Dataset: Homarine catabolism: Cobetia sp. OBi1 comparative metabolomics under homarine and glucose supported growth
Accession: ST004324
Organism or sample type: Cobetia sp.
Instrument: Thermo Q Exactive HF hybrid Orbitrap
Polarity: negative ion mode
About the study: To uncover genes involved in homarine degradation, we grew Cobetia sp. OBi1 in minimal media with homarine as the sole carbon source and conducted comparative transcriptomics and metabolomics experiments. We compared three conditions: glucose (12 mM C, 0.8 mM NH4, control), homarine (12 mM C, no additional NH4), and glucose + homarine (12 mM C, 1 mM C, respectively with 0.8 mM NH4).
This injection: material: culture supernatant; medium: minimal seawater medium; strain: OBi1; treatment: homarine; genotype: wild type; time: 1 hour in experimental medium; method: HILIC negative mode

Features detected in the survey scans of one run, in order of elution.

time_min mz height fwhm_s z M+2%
19.52 135.039 5.2e4 5 - -
19.53 119.024 1.6e5 14 - -
19.53 116.034 7.6e4 21 - -
19.53 241.085 7.0e4 13 - -
19.55 159.030 7.2e4 30 - -
19.56 61.017 2.7e5 6 - -
19.56 208.950 6.6e4 17 - -
19.56 214.934 6.1e4 49 - -
19.56 322.920 4.9e4 12 - -
19.58 115.039 2.1e5 138 - -
19.58 117.019 8.9e4 6 - -
19.60 94.004 1.5e5 16 - -
19.60 115.014 7.2e4 45 - -
19.60 149.035 6.6e4 19 - -
19.60 99.055 5.0e4 9 - -
19.61 65.997 3.7e5 7 - -
19.61 66.009 3.7e5 7 - -
19.61 97.040 3.0e5 44 - -
19.61 141.030 7.6e4 27 - -
19.61 137.054 7.3e4 6 - -
19.61 149.054 7.2e4 18 - -
19.61 159.011 6.6e4 30 - -
19.61 239.105 4.8e4 6 - -
19.61 117.045 4.8e4 19 - -
19.63 138.030 1.1e5 27 - -
19.63 226.074 6.3e4 8 - -
19.63 155.046 5.1e4 24 - -
19.64 116.024 2.1e5 7 - -
19.64 176.046 9.3e4 8 - -
19.64 115.029 7.7e4 9 - -
19.64 123.030 7.5e4 13 - -
19.64 141.066 7.5e4 13 - -
19.64 255.100 7.0e4 15 - -
19.64 143.036 6.6e4 10 - -
19.64 61.005 6.2e4 9 - -
19.66 230.105 7.3e4 28 - -
19.66 211.282 6.4e4 55 - -
19.66 199.074 4.9e4 19 - -
19.66 211.074 4.9e4 5 - -
19.67 182.057 5.2e4 14 - -
